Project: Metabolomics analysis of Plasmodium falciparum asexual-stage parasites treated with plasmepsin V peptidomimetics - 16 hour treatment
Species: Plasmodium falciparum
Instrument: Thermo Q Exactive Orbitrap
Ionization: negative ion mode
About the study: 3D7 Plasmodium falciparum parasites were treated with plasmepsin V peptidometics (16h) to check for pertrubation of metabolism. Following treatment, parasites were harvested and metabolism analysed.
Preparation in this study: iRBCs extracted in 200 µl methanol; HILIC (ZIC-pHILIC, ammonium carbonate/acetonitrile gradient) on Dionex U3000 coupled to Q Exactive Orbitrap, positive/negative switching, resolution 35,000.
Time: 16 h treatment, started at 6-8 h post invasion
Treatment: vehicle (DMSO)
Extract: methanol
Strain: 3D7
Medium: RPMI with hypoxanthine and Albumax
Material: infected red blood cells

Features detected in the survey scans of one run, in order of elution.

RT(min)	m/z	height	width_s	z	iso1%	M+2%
5.32	124.002	4.6e4	9	-	-	-
5.33	188.962	1.6e5	25	-	-	-
5.33	719.765	1.2e5	9	-	-	-
5.33	163.994	1.0e5	14	-	-	-
5.35	855.728	8.7e4	13	-	-	-
5.35	187.007	5.9e4	6	-	-	-
5.37	368.885	2.7e5	24	-	-	-
5.37	116.935	1.0e5	3	-	-	-
5.38	537.832	1.9e5	7	-	-	-
5.38	102.990	1.7e5	13	-	-	-
5.38	290.029	4.7e4	12	-	-	-
5.40	983.671	1.8e5	5	-	-	-
5.40	601.805	1.7e5	7	-	-	-
5.41	485.854	1.6e5	32	-	-	-
5.41	100.998	1.2e5	5	-	-	-
5.43	122.951	1.5e5	13	-	-	-
5.43	873.382	1.4e5	11	-	-	-
5.43	122.983	1.3e5	10	-	-	-
5.43	716.791	1.0e5	35	-	-	-
5.43	932.695	9.6e4	8	-	-	-
5.43	96.970	5.8e4	14	-	-	-
5.43	791.596	4.8e4	5	-	-	-
5.44	228.970	1.9e5	24	-	-	-
5.44	294.958	7.2e4	14	-	-	-
5.44	294.841	5.9e4	12	-	-	-
5.46	705.799	1.3e5	17	-	-	-
5.46	188.974	1.2e5	8	-	-	-
5.48	789.406	2.2e5	6	-	-	-
5.48	610.826	1.7e5	9	-	-	-
5.48	760.756	1.6e5	16	-	-	-
5.48	124.002	1.0e5	5	-	-	-
5.48	270.929	9.0e4	7	-	-	-
5.49	613.801	2.9e5	132	-	-	-
5.49	495.842	1.5e5	15	-	-	-
5.49	633.299	1.1e5	4	-	-	-
5.49	833.743	9.8e4	8	-	-	-
5.51	357.908	1.1e5	10	-	-	-
5.51	739.263	5.0e4	8	-	-	-
5.51	315.402	4.6e4	15	-	-	-
5.54	643.799	1.6e5	11	-	-	-
5.54	860.049	1.4e5	5	-	-	-
5.54	749.764	1.2e5	15	-	-	-
5.54	944.028	9.6e4	8	-	-	-
5.55	666.783	5.8e4	7	-	-	-
5.57	168.962	1.6e5	19	-	-	-
5.57	714.511	9.9e4	11	-	-	-
5.57	122.981	7.7e4	7	-	-	-
5.59	836.544	5.1e4	10	-	-	-
5.59	250.037	5.0e4	11	-	-	-
5.60	515.850	1.7e5	8	-	-	-
5.60	630.834	8.9e4	12	-	-	-
5.60	599.834	4.7e4	8	-	-	-
5.62	122.982	1.7e5	8	-	-	-
5.62	169.098	1.3e5	5	-	-	-
5.62	848.668	9.4e4	24	-	-	-
5.63	228.951	1.8e5	6	-	-	-
5.63	122.977	1.4e5	8	-	-	-
5.63	764.569	1.4e5	9	-	-	-
5.63	871.658	1.3e5	4	-	-	-
5.63	736.798	1.2e5	11	-	-	-
5.63	420.877	9.6e4	4	-	-	-
5.63	835.533	8.3e4	27	-	-	-
5.65	1142.620	9.9e4	16	-	-	-
5.65	119.050	5.7e4	7	-	-	-
5.66	122.953	1.5e5	21	-	-	-
5.66	957.656	1.5e5	47	-	-	-
5.66	495.842	1.3e5	5	-	-	-
5.66	694.808	1.2e5	6	-	-	-
5.66	673.485	1.0e5	5	-	-	-
5.66	560.817	9.5e4	8	-	-	-
5.70	188.911	2.2e5	23	-	-	-
5.70	473.860	1.9e5	16	-	-	-
5.70	228.895	1.6e5	14	-	-	-
5.70	819.559	1.0e5	19	-	-	-
5.70	743.543	5.4e4	8	-	-	-
5.71	754.085	1.8e5	11	-	-	-
5.71	749.762	1.5e5	8	-	-	-
5.71	334.855	1.3e5	17	-	-	-
5.71	100.979	1.2e5	10	-	-	-
5.71	400.814	1.2e5	15	-	-	-
5.71	140.972	6.6e4	8	-	-	-
5.73	674.798	1.7e5	14	-	-	-
5.73	652.787	1.1e5	14	-	-	-
5.73	719.765	1.0e5	7	-	-	-
5.73	747.791	7.9e4	9	-	-	-
5.74	821.576	1.7e5	23	-	-	-
5.74	871.657	1.5e5	4	-	-	-
5.74	752.558	9.9e4	15	-	-	-
5.74	774.548	9.1e4	15	-	-	-
5.74	861.672	5.2e4	18	-	-	-
5.76	738.510	1.8e5	8	-	-	-
5.76	633.298	8.6e4	7	-	-	-
5.76	486.855	5.2e4	37	-	-	-
5.76	748.531	4.7e4	10	-	-	-
5.77	122.984	1.5e5	14	-	-	-
5.77	813.738	1.0e5	10	-	-	-
5.77	904.555	9.6e4	17	-	-	-
5.77	580.815	8.5e4	22	-	-	-
5.79	188.972	2.3e5	13	-	-	-
5.79	834.528	1.7e5	37	-	-	-
5.79	100.997	1.1e5	10	-	-	-
5.79	227.202	9.1e4	9	-	-	-
5.79	644.600	8.7e4	15	-	-	-
5.79	832.513	8.5e4	11	-	-	-
5.81	848.664	1.3e5	7	-	-	-
5.82	728.561	1.2e5	6	-	-	-
5.82	599.834	1.0e5	13	-	-	-
5.82	294.960	1.0e5	9	-	-	-
5.82	206.930	9.3e4	11	-	-	-
5.82	700.531	9.0e4	12	-	-	-
5.84	515.851	1.6e5	5	-	-	-
5.84	557.843	1.3e5	13	-	-	-
5.84	800.507	1.0e5	23	-	-	-
5.84	758.778	9.6e4	20	-	-	-
5.85	282.940	1.4e5	9	-	-	-
5.85	686.779	8.4e4	6	-	-	-
5.85	958.661	7.8e4	23	-	-	-
5.87	122.981	1.8e5	8	-	-	-
5.87	250.036	8.7e4	24	-	-	-
5.87	206.983	8.4e4	13	-	-	-
5.87	184.996	5.0e4	11	-	-	-
5.87	166.983	4.8e4	10	-	-	-
5.88	537.833	2.1e5	19	-	-	-
5.88	822.585	1.0e5	7	-	-	-
5.88	682.127	5.0e4	8	-	-	-
5.90	228.913	1.5e5	13	-	-	-
5.90	694.808	1.2e5	8	-	-	-
5.90	747.790	1.0e5	15	-	-	-
5.92	154.994	1.8e5	92	-	-	-
5.92	779.581	1.0e5	12	-	-	-
5.92	420.877	1.0e5	13	-	-	-
5.92	206.047	8.7e4	6	-	-	-
5.92	673.484	5.2e4	20	-	-	-
5.92	800.773	5.0e4	6	-	-	-
5.93	325.904	1.1e5	9	-	-	-
5.93	767.543	7.0e4	9	-	-	-
5.93	108.996	4.6e4	11	-	-	-
5.93	655.291	4.5e4	11	-	-	-
5.95	652.817	1.4e5	13	-	-	-
5.95	122.977	1.4e5	14	-	-	-
5.95	745.559	1.0e5	9	-	-	-
5.95	845.230	9.3e4	17	-	-	-
5.95	966.013	8.3e4	26	-	-	-
5.96	506.793	5.3e4	6	-	-	-
5.98	1142.618	1.2e5	17	-	-	-
5.98	811.763	8.3e4	7	-	-	-
5.98	144.046	4.9e4	29	-	-	-
5.99	621.817	2.4e5	25	-	-	-
5.99	353.049	1.6e5	30	-	-	-
5.99	683.819	7.4e4	31	-	-	-
5.99	960.677	4.7e4	16	-	-	-
6.03	847.659	2.5e5	131	-	-	-
6.03	789.406	1.9e5	36	-	-	-
6.03	707.771	1.6e5	14	-	-	-
6.03	970.688	1.5e5	27	-	-	-
6.03	950.691	1.5e5	6	-	-	-
6.03	188.962	1.4e5	11	-	-	-
6.03	334.855	1.0e5	34	-	-	-
6.03	666.782	9.0e4	8	-	-	-
6.04	769.772	1.2e5	10	-	-	-
6.04	817.400	1.2e5	10	-	-	-
6.04	889.703	9.7e4	28	-	-	-
6.04	357.908	8.3e4	26	-	-	-
6.06	91.639	1.1e5	12	-	-	-
6.09	122.980	1.4e5	11	-	-	-
6.09	122.951	1.2e5	9	-	-	-
6.09	719.264	1.1e5	5	-	-	-
6.09	122.986	1.1e5	8	-	-	-
6.09	738.116	9.4e4	11	-	-	-
6.09	100.993	8.4e4	10	-	-	-
6.11	515.850	1.5e5	21	-	-	-
6.11	228.977	1.4e5	6	-	-	-
6.11	504.860	9.1e4	10	-	-	-
6.11	932.697	8.8e4	10	-	-	-
6.11	451.329	8.0e4	9	-	-	-
6.11	649.634	4.6e4	9	-	-	-
6.12	825.731	2.6e5	172	-	-	-
6.12	136.983	1.8e5	43	-	-	-
6.12	780.762	1.5e5	6	-	-	-
6.12	895.370	1.3e5	6	-	-	-
6.12	294.869	1.3e5	11	-	-	-
6.12	833.746	1.1e5	19	-	-	-
6.12	958.660	8.8e4	19	-	-	-
6.14	198.984	2.2e5	70	-	-	-
6.14	732.094	1.6e5	8	-	-	-
6.14	811.535	1.5e5	12	-	-	-
6.14	228.913	1.3e5	7	-	-	-
6.14	100.979	1.2e5	24	-	-	-
6.14	270.929	4.9e4	12	-	-	-
6.15	613.300	1.4e5	8	-	-	-
6.15	146.980	1.3e5	9	-	-	-
6.15	648.119	1.2e5	9	-	-	-
6.15	91.639	1.0e5	9	-	-	-
6.15	1120.633	8.5e4	10	-	-	-
6.17	663.807	1.4e5	8	-	-	-
6.17	961.687	1.2e5	5	-	-	-
6.17	788.546	1.1e5	10	-	-	-
6.17	825.229	8.5e4	25	-	-	-
6.17	269.928	8.3e4	17	-	-	-
6.17	789.787	8.2e4	6	-	-	-
6.17	722.514	5.1e4	11	-	-	-
6.19	441.891	7.9e4	26	-	-	-
6.19	250.036	7.3e4	3	-	-	-
6.19	184.951	5.4e4	11	-	-	-
6.20	188.917	1.6e5	6	-	-	-
6.20	495.842	1.4e5	8	-	-	-
6.20	716.790	1.4e5	12	-	-	-
6.20	228.901	1.2e5	12	-	-	-
6.20	294.938	1.2e5	51	-	-	-
6.20	506.804	6.8e4	7	-	-	-
6.20	824.648	4.8e4	30	-	-	-
6.22	420.877	1.0e5	9	-	-	-
6.22	730.787	7.6e4	14	-	-	-
6.23	158.991	2.5e5	103	-	-	-
6.23	673.483	9.2e4	6	-	-	-
6.23	641.825	8.9e4	10	-	-	-
6.23	811.767	8.1e4	9	-	-	-
6.23	162.967	5.0e4	9	-	-	-
6.23	150.998	4.7e4	10	-	-	-
6.25	601.806	2.0e5	39	-	-	-
6.25	129.017	1.8e5	36	-	-	-
6.25	959.671	1.3e5	11	-	-	-
6.25	334.821	9.4e4	14	-	-	-
6.25	832.513	7.4e4	17	-	-	-
6.27	736.799	1.3e5	5	-	-	-
6.27	91.638	1.0e5	9	-	-	-
6.27	163.994	8.1e4	19	-	-	-
6.28	630.835	9.8e4	6	-	-	-
6.30	122.954	1.3e5	8	-	-	-
6.30	261.918	8.2e4	17	-	-	-
6.31	188.967	2.4e5	17	-	-	-
6.31	228.969	2.1e5	12	-	-	-
6.31	294.958	1.1e5	11	-	-	-
6.31	800.773	9.8e4	12	-	-	-
6.31	206.982	8.5e4	15	-	-	-
6.31	123.902	8.4e4	13	-	-	-
6.31	845.228	8.4e4	20	-	-	-
6.31	580.815	8.1e4	7	-	-	-
6.31	334.962	7.2e4	10	-	-	-
6.31	506.793	4.8e4	15	-	-	-
6.31	144.995	4.7e4	7	-	-	-
6.33	643.797	1.4e5	11	-	-	-
6.35	754.085	1.9e5	15	-	-	-
6.35	749.763	1.3e5	12	-	-	-
6.36	303.909	2.4e5	12	-	-	-
6.36	122.951	2.1e5	12	-	-	-
6.36	838.059	1.9e5	5	-	-	-
6.36	100.973	1.6e5	11	-	-	-
6.36	122.977	1.4e5	11	-	-	-
6.36	294.842	1.2e5	16	-	-	-
6.36	886.729	1.2e5	15	-	-	-
6.36	228.980	9.8e4	10	-	-	-
6.36	140.958	7.6e4	8	-	-	-
6.38	813.736	1.2e5	11	-	-	-
6.38	357.908	4.7e4	23	-	-	-
6.39	85.027	2.0e5	52	-	-	-
6.39	560.317	1.1e5	9	-	-	-
6.39	199.170	1.0e5	12	-	-	-
6.39	727.782	9.4e4	12	-	-	-
6.39	903.719	7.5e4	23	-	-	-
6.41	674.799	1.9e5	20	-	-	-
6.41	789.406	1.7e5	29	-	-	-
6.41	780.761	1.4e5	9	-	-	-
6.41	860.051	1.4e5	21	-	-	-
6.41	747.790	1.0e5	21	-	-	-
6.41	758.764	1.0e5	21	-	-	-
6.41	1089.641	9.2e4	17	-	-	-
6.42	294.869	1.3e5	12	-	-	-
6.42	758.779	1.2e5	12	-	-	-
6.42	100.974	1.1e5	11	-	-	-
6.42	652.818	9.4e4	15	-	-	-
6.42	506.793	5.0e4	69	-	-	-
6.44	950.691	1.7e5	9	-	-	-
6.46	580.315	1.1e5	11	-	-	-
6.46	206.930	8.1e4	14	-	-	-
6.47	1098.656	2.1e5	40	-	-	-
6.47	666.282	1.3e5	16	2	71	-
6.47	686.281	1.2e5	9	-	-	-
6.47	864.732	1.1e5	16	-	-	-
6.47	400.814	8.8e4	8	-	-	-
6.47	269.928	8.3e4	11	-	-	-
6.49	739.262	9.9e4	8	-	-	-
6.49	745.559	7.0e4	8	-	-	-
6.50	878.709	9.0e4	11	-	-	-
6.52	228.894	1.6e5	11	-	-	-
6.52	212.075	8.3e4	14	-	-	-
6.52	754.418	6.0e4	8	-	-	-
6.52	776.562	4.5e4	14	-	-	-
6.54	188.911	2.2e5	7	-	-	-
6.54	473.860	2.0e5	4	-	-	-
6.54	122.984	1.6e5	8	-	-	-
6.54	100.997	1.2e5	13	-	-	-
6.54	957.656	1.2e5	28	-	-	-
6.54	641.825	1.1e5	9	-	-	-
6.54	630.835	9.8e4	8	-	-	-
6.54	792.246	9.3e4	15	-	-	-
6.54	702.793	8.9e4	9	-	-	-
6.54	206.987	7.9e4	11	-	-	-
6.55	931.695	1.5e5	25	-	-	-
6.55	652.791	1.0e5	7	-	-	-
6.55	91.638	9.5e4	9	-	-	-
6.55	100.979	9.1e4	10	-	-	-
6.55	742.541	8.5e4	7	-	-	-
6.55	779.584	7.1e4	10	-	-	-
6.55	903.717	7.0e4	7	-	-	-
6.57	537.833	1.6e5	18	-	-	-
6.57	1001.336	1.2e5	12	-	-	-
6.58	228.901	1.2e5	9	-	-	-
6.58	325.904	9.5e4	9	-	-	-
6.58	966.014	8.2e4	12	-	-	-
6.58	661.452	7.0e4	19	-	-	-
6.60	188.916	1.3e5	9	-	-	-
6.60	206.970	9.5e4	6	-	-	-
6.60	738.114	8.7e4	13	-	-	-
6.60	812.540	6.8e4	12	-	-	-
6.62	686.782	1.0e5	8	-	-	-
6.62	580.815	9.0e4	7	-	-	-
6.62	347.908	4.7e4	9	-	-	-
6.63	944.025	1.1e5	11	-	-	-
6.63	769.774	9.2e4	15	-	-	-
6.63	115.076	7.3e4	5	-	-	-
6.63	961.690	6.9e4	11	-	-	-
6.65	652.815	1.3e5	6	-	-	-
6.65	736.801	1.3e5	5	-	-	-
6.65	655.290	6.8e4	8	-	-	-
6.65	173.007	6.2e4	46	-	-	-
6.66	188.968	2.5e5	13	-	-	-
6.66	228.970	1.7e5	32	-	-	-
6.66	495.841	1.5e5	13	-	-	-
6.66	560.317	1.3e5	11	-	-	-
6.66	873.383	1.2e5	13	-	-	-
6.66	130.087	7.2e4	43	-	-	-
6.68	228.913	1.1e5	11	-	-	-
6.68	739.762	9.0e4	6	-	-	-
6.68	939.707	8.2e4	10	-	-	-
6.70	420.877	1.1e5	12	-	-	-
6.70	1049.987	9.5e4	12	-	-	-
6.70	845.229	9.1e4	9	-	-	-
6.70	451.330	8.9e4	8	-	-	-
6.70	1015.675	7.0e4	7	-	-	-
6.71	767.751	6.7e4	8	-	-	-
6.73	188.907	2.0e5	8	-	-	-
6.73	966.014	1.2e5	9	-	-	-
6.73	294.869	1.0e5	11	-	-	-
6.73	758.769	9.9e4	8	-	-	-
6.73	100.978	9.0e4	10	-	-	-
6.73	846.588	6.6e4	27	-	-	-
6.74	838.060	1.1e5	8	-	-	-
6.74	758.780	1.1e5	9	-	-	-
6.74	652.787	9.4e4	15	-	-	-
6.76	228.889	1.7e5	11	-	-	-
6.76	122.951	1.2e5	7	-	-	-
6.76	780.763	1.2e5	10	-	-	-
6.76	100.973	9.9e4	9	-	-	-
6.76	960.675	8.7e4	16	-	-	-
6.76	1056.650	7.1e4	6	-	-	-
6.76	144.954	6.0e4	10	-	-	-
6.78	860.049	1.1e5	17	-	-	-
6.78	705.799	1.1e5	10	-	-	-
6.78	932.696	8.0e4	5	-	-	-
6.78	903.718	7.4e4	16	-	-	-
6.78	730.786	6.4e4	7	-	-	-
6.79	979.347	9.1e4	11	-	-	-
6.79	835.533	7.8e4	3	-	-	-
6.79	504.860	7.5e4	18	-	-	-
6.79	794.558	6.7e4	10	-	-	-
6.81	866.720	1.1e5	25	-	-	-
6.81	334.855	7.0e4	9	-	-	-
6.82	248.080	1.4e5	13	-	-	-
6.82	122.982	1.2e5	7	-	-	-
6.82	822.755	1.1e5	13	-	-	-
6.82	764.568	1.0e5	16	-	-	-
6.82	119.050	6.9e4	10	-	-	-
6.84	970.691	1.5e5	13	-	-	-
6.84	652.820	1.0e5	14	-	-	-
6.84	878.709	8.1e4	7	-	-	-
6.86	683.820	8.3e4	7	-	-	-
6.87	726.582	6.3e4	13	-	-	-
6.89	207.139	1.1e5	6	-	-	-
6.89	580.315	1.1e5	25	-	-	-
6.89	895.657	6.3e4	7	-	-	-
6.90	895.371	9.3e4	9	-	-	-
6.92	754.421	6.1e4	9	-	-	-
6.94	897.714	2.4e5	28	-	-	-
6.94	727.781	8.3e4	8	-	-	-
6.95	188.963	1.3e5	21	-	-	-
6.95	749.764	1.3e5	30	-	-	-
6.95	928.720	9.2e4	8	-	-	-
6.95	1142.618	7.0e4	9	-	-	-
6.95	812.539	6.8e4	15	-	-	-
6.95	279.233	5.9e4	18	-	-	-
6.95	702.791	5.6e4	11	-	-	-
6.97	767.416	2.0e5	5	-	-	-
6.97	736.799	9.8e4	10	-	-	-
6.97	811.764	9.5e4	14	-	-	-
6.97	238.108	8.0e4	5	-	-	-
6.97	878.211	6.7e4	7	-	-	-
7.00	772.248	1.1e5	5	-	-	-
7.00	887.690	6.3e4	6	-	-	-
7.00	746.756	6.1e4	6	-	-	-
